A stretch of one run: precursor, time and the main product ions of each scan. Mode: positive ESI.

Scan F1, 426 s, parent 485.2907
{"peakList": [[385.223,48],[437.186,50],[483.285,46],[485.289,1000]]}

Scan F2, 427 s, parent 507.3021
{"peakList": [[127.036,47],[133.084,45],[437.238,39],[465.252,40],[467.296,59],[468.305,81],[507.304,1000]]}

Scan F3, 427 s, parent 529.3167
{"peakList": [[133.087,81],[186.085,48],[529.316,1000]]}

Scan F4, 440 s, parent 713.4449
{"peakList": [[711.416,27],[713.442,1000]]}

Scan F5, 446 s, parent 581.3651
{"peakList": [[135.002,42],[581.368,1000]]}

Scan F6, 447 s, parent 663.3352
{"peakList": [[543.383,29],[622.037,34],[660.408,28],[661.384,30],[663.335,1000]]}

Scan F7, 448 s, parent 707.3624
{"peakList": [[587.418,43],[705.429,124],[707.364,1000]]}

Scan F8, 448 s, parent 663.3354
{"peakList": [[89.057,39],[136.060,43],[661.391,311],[663.340,1000]]}

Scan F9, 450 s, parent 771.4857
{"peakList": [[80.947,23],[693.473,64],[769.457,19],[771.486,1000]]}

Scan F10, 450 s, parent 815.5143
{"peakList": [[133.084,16],[737.504,45],[738.528,17],[815.513,1000]]}

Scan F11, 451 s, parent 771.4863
{"peakList": [[693.467,12],[694.482,8],[769.457,11],[771.487,1000]]}

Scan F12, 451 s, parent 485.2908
{"peakList": [[89.059,24],[121.063,24],[133.083,32],[216.095,18],[291.230,20],[442.250,19],[446.291,29],[482.280,49],[482.783,57],[485.290,1000]]}

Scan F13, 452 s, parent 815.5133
{"peakList": [[737.503,14],[815.513,1000]]}

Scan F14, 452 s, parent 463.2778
{"peakList": [[121.064,21],[199.094,38],[287.150,46],[345.233,45],[375.199,33],[438.757,26],[460.268,25],[460.323,28],[461.287,50],[463.278,1000]]}

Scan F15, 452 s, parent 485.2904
{"peakList": [[80.947,12],[121.063,23],[133.084,12],[199.094,16],[200.103,11],[271.153,18],[419.228,12],[482.287,28],[482.783,34],[485.290,1000]]}

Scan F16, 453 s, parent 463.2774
{"peakList": [[121.064,34],[214.121,18],[227.122,27],[244.125,24],[287.147,47],[345.236,29],[460.269,67],[460.772,57],[461.278,31],[463.277,1000]]}

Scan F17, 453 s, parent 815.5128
{"peakList": [[815.513,1000]]}

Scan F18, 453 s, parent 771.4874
{"peakList": [[771.486,1000]]}

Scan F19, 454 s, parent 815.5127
{"peakList": [[815.512,1000]]}

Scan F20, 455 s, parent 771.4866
{"peakList": [[771.486,1000]]}

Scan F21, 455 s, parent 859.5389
{"peakList": [[859.539,1000]]}

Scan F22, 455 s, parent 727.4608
{"peakList": [[727.460,1000]]}

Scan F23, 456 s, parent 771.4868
{"peakList": [[771.486,1000]]}

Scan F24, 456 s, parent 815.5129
{"peakList": [[815.513,1000]]}

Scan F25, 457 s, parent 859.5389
{"peakList": [[859.538,1000]]}

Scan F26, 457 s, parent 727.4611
{"peakList": [[727.461,1000]]}

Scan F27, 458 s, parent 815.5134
{"peakList": [[815.513,1000]]}

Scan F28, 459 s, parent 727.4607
{"peakList": [[727.461,1000]]}

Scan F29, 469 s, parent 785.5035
{"peakList": [[249.186,12],[343.223,26],[785.502,1000]]}

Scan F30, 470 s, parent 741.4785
{"peakList": [[343.221,9],[441.215,13],[738.513,16],[741.478,1000]]}

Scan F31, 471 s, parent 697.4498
{"peakList": [[343.220,30],[659.446,9],[694.475,23],[695.481,14],[697.451,1000]]}

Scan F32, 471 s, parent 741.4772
{"peakList": [[343.219,11],[558.017,9],[741.476,1000]]}

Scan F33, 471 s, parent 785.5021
{"peakList": [[343.221,22],[344.226,14],[345.236,13],[785.503,1000]]}

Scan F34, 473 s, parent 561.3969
{"peakList": [[90.974,19],[179.104,19],[305.245,22],[317.208,32],[559.392,32],[561.397,1000]]}

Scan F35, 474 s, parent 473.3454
{"peakList": [[119.085,16],[231.080,18],[473.345,1000]]}

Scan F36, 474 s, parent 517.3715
{"peakList": [[343.227,82],[369.276,27],[369.349,24],[515.308,23],[517.372,1000]]}

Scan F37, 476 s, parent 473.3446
{"peakList": [[473.345,1000]]}

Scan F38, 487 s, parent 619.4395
{"peakList": [[331.952,76],[393.968,162],[413.978,116],[415.974,104],[455.987,167],[475.993,186],[477.991,241],[540.006,806],[558.018,356],[619.438,1000]]}

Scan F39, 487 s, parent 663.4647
{"peakList": [[311.293,62],[317.215,43],[343.219,129],[345.232,125],[663.465,1000]]}

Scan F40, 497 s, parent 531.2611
{"peakList": [[319.108,12],[361.234,11],[362.236,7],[375.171,32],[376.174,15],[431.234,9],[529.343,11],[531.262,1000]]}

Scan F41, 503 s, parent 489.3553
{"peakList": [[135.115,136],[263.046,528],[319.111,729],[320.112,143],[371.253,90],[375.172,1000],[376.173,244],[451.301,141],[487.339,101],[489.353,348]]}

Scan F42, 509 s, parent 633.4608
{"peakList": [[519.263,52],[633.455,1000]]}

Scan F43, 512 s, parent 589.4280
{"peakList": [[519.263,73],[520.263,53],[587.379,52],[587.549,696],[589.429,1000]]}

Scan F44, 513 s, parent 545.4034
{"peakList": [[128.952,53],[343.211,47],[345.235,94],[485.240,61],[511.332,48],[543.396,71],[545.403,1000]]}

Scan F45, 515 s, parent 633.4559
{"peakList": [[263.126,42],[343.223,113],[345.233,119],[633.456,1000]]}

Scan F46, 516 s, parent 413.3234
{"peakList": [[91.051,35],[95.086,35],[320.259,40],[345.239,69],[346.243,42],[413.324,1000]]}

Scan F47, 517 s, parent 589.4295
{"peakList": [[343.215,45],[345.242,38],[519.261,43],[587.551,856],[589.430,1000]]}

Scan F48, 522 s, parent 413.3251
{"peakList": [[320.255,57],[321.260,54],[413.324,1000]]}

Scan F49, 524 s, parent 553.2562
{"peakList": [[298.347,31],[419.181,41],[550.627,695],[551.363,30],[551.634,406],[553.255,1000]]}

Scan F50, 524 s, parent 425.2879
{"peakList": [[425.287,1000]]}

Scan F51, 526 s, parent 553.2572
{"peakList": [[550.629,1000],[551.635,523],[553.256,611]]}

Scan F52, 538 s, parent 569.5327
{"peakList": [[99.062,35],[131.086,40],[283.279,37],[311.315,49],[317.249,77],[535.334,67],[551.521,114],[552.525,41],[567.390,43],[569.532,1000]]}

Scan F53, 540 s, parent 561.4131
{"peakList": [[282.278,177],[301.210,71],[302.217,57],[310.309,143],[339.248,96],[558.395,53],[559.131,254],[559.414,379],[559.515,70],[561.413,1000]]}

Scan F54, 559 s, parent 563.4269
{"peakList": [[282.280,888],[283.187,110],[299.305,374],[310.310,1000],[311.312,119],[327.335,272],[339.250,665],[340.254,135],[561.402,86],[563.430,316]]}

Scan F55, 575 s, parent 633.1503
{"peakList": [[209.075,24],[223.062,47],[225.046,20],[301.057,28],[311.292,20],[329.242,29],[355.069,36],[356.071,19],[357.067,57],[633.149,1000]]}

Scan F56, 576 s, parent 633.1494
{"peakList": [[207.032,22],[223.064,41],[266.999,24],[286.007,16],[300.060,17],[301.057,23],[355.074,23],[357.068,45],[358.068,23],[633.149,1000]]}

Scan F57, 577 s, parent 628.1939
{"peakList": [[223.063,740],[225.042,271],[281.049,190],[285.010,442],[299.062,417],[341.016,165],[355.070,1000],[356.068,336],[359.027,273],[371.101,218]]}

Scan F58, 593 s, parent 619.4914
{"peakList": [[331.957,122],[339.249,415],[393.970,262],[455.985,185],[475.993,237],[477.989,302],[540.006,1000],[558.013,355],[617.478,125],[619.493,524]]}

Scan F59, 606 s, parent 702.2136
{"peakList": [[223.062,465],[225.044,201],[285.012,235],[299.062,447],[355.069,1000],[356.071,383],[357.069,226],[359.029,404],[371.101,296],[429.088,258]]}

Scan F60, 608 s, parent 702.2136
{"peakList": [[223.062,496],[225.044,215],[281.047,245],[285.010,638],[297.083,216],[299.063,593],[355.070,1000],[356.069,515],[359.028,582],[360.029,249]]}

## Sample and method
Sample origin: Homo sapiens
Mass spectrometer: maXis
Preparation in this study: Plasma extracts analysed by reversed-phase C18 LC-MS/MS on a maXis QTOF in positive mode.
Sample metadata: material: blood plasma; method: C18 reversed phase, positive mode, maXis QTOF
Study: ONR - Human-Plasma - QTOF
Accession: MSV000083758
